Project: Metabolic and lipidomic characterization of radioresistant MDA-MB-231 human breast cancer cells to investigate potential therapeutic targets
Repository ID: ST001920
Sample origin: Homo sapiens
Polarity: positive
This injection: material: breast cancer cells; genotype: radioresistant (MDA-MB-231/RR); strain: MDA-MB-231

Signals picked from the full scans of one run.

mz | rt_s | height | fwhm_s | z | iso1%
522.4 | 77 | 2.1e4 | 8 | - | -
758.4 | 77 | 3.6e4 | 6 | - | -
832.3 | 77 | 3.3e4 | 5 | - | -
776.5 | 77 | 3.2e4 | 3 | - | -
782.7 | 77 | 2.9e4 | 5 | - | -
718.4 | 77 | 2.4e4 | 4 | - | -
632.9 | 77 | 2.4e4 | 6 | - | -
687.5 | 77 | 2.3e4 | 7 | - | -
735.5 | 77 | 2.1e4 | 5 | - | -
643.3 | 77 | 2.0e4 | 3 | 1 | 61
608.2 | 77 | 4.1e4 | 2 | - | -
592.0 | 77 | 3.1e4 | 5 | - | -
825.4 | 77 | 2.7e4 | 7 | - | -
562.7 | 77 | 2.3e4 | 4 | - | -
811.2 | 77 | 2.1e4 | 3 | - | -
840.9 | 77 | 2.3e4 | 3 | - | -
685.4 | 77 | 2.3e4 | 3 | - | -
1009.4 | 77 | 3.6e4 | 2 | - | -
896.5 | 77 | 2.9e4 | 4 | 1 | 59
582.9 | 77 | 2.4e4 | 8 | - | -
806.2 | 77 | 2.4e4 | 9 | - | -
522.1 | 77 | 2.2e4 | 5 | - | -
835.4 | 77 | 2.1e4 | 3 | - | -
702.7 | 77 | 2.0e4 | 4 | - | -
590.8 | 77 | 3.3e4 | 2 | - | -
775.1 | 77 | 2.5e4 | 2 | - | -
508.6 | 77 | 2.5e4 | 2 | - | -
1015.0 | 77 | 2.3e4 | 1 | 1 | 77
828.2 | 77 | 2.3e4 | 13 | - | -
703.5 | 77 | 2.7e4 | 7 | - | -
772.9 | 77 | 2.4e4 | 4 | - | -
766.4 | 77 | 2.1e4 | 7 | - | -
1037.8 | 77 | 2.0e4 | 3 | 1 | 82
687.7 | 77 | 2.0e4 | 2 | - | -
816.2 | 78 | 3.5e4 | 2 | - | -
895.6 | 78 | 2.8e4 | 2 | - | -
744.4 | 78 | 2.1e4 | 3 | - | -
533.4 | 78 | 2.0e4 | 1 | - | -
830.3 | 78 | 2.0e4 | 4 | - | -
808.6 | 78 | 2.7e4 | 6 | 1 | 78
608.9 | 78 | 4.3e4 | 1 | - | -
1014.3 | 78 | 3.4e4 | 11 | - | -
615.0 | 78 | 2.8e4 | 6 | - | -
591.0 | 78 | 2.7e4 | 15 | - | -
613.2 | 78 | 2.5e4 | 6 | - | -
639.6 | 78 | 2.1e4 | 6 | - | -
785.1 | 78 | 3.9e4 | 10 | - | -
734.5 | 78 | 3.6e4 | 6 | - | -
732.9 | 78 | 3.5e4 | 1 | - | -
627.0 | 78 | 3.0e4 | 13 | - | -
944.1 | 78 | 2.5e4 | 1 | - | -
830.7 | 78 | 2.5e4 | 6 | - | -
772.9 | 78 | 2.3e4 | 2 | - | -
1033.8 | 78 | 2.1e4 | 2 | - | -
984.2 | 78 | 2.0e4 | 1 | - | -
611.9 | 78 | 3.4e4 | 10 | - | -
577.3 | 78 | 3.2e4 | 3 | - | -
768.5 | 78 | 2.8e4 | 4 | - | -
734.0 | 78 | 2.7e4 | 5 | - | -
922.5 | 78 | 2.3e4 | 1 | - | -
600.7 | 78 | 2.2e4 | 9 | - | -
643.0 | 78 | 2.1e4 | 4 | - | -
1042.8 | 78 | 2.6e4 | 1 | 1 | 67
1014.7 | 78 | 2.5e4 | 3 | - | -
775.9 | 78 | 2.4e4 | 1 | - | -
821.1 | 78 | 3.5e4 | 6 | - | -
822.7 | 78 | 3.0e4 | 4 | - | -
623.1 | 78 | 2.9e4 | 4 | - | -
1036.5 | 78 | 2.6e4 | 1 | - | -
575.0 | 78 | 2.2e4 | 5 | - | -
687.0 | 78 | 2.1e4 | 1 | - | -
827.0 | 78 | 2.0e4 | 3 | - | -
758.6 | 78 | 4.2e4 | 10 | - | -
758.6 | 78 | 4.0e4 | 3 | - | -
733.5 | 78 | 3.4e4 | 7 | - | -
824.6 | 78 | 2.7e4 | 14 | - | -
640.7 | 78 | 2.5e4 | 13 | 1 | 61
704.6 | 78 | 2.5e4 | 5 | - | -
732.1 | 78 | 2.3e4 | 2 | - | -
895.8 | 79 | 3.6e4 | 15 | - | -
1014.3 | 79 | 3.1e4 | 9 | - | -
796.9 | 79 | 2.5e4 | 4 | - | -
686.1 | 79 | 2.4e4 | 19 | - | -
633.6 | 79 | 2.0e4 | 1 | - | -
625.1 | 79 | 2.8e4 | 1 | - | -
623.7 | 79 | 3.3e4 | 2 | - | -
782.6 | 79 | 2.6e4 | 3 | - | -
809.5 | 79 | 2.2e4 | 7 | - | -
921.4 | 79 | 2.5e4 | 3 | - | -
795.2 | 79 | 2.4e4 | 5 | - | -
826.4 | 79 | 2.3e4 | 1 | 1 | 84
581.0 | 79 | 2.2e4 | 5 | - | -
818.2 | 79 | 4.1e4 | 4 | - | -
1058.9 | 79 | 3.0e4 | 2 | - | -
703.3 | 79 | 3.0e4 | 13 | - | -
985.6 | 79 | 2.4e4 | 2 | - | -
1019.6 | 79 | 2.0e4 | 5 | - | -
576.9 | 79 | 2.9e4 | 1 | - | -
508.7 | 79 | 2.4e4 | 3 | - | -
687.7 | 79 | 2.2e4 | 2 | - | -
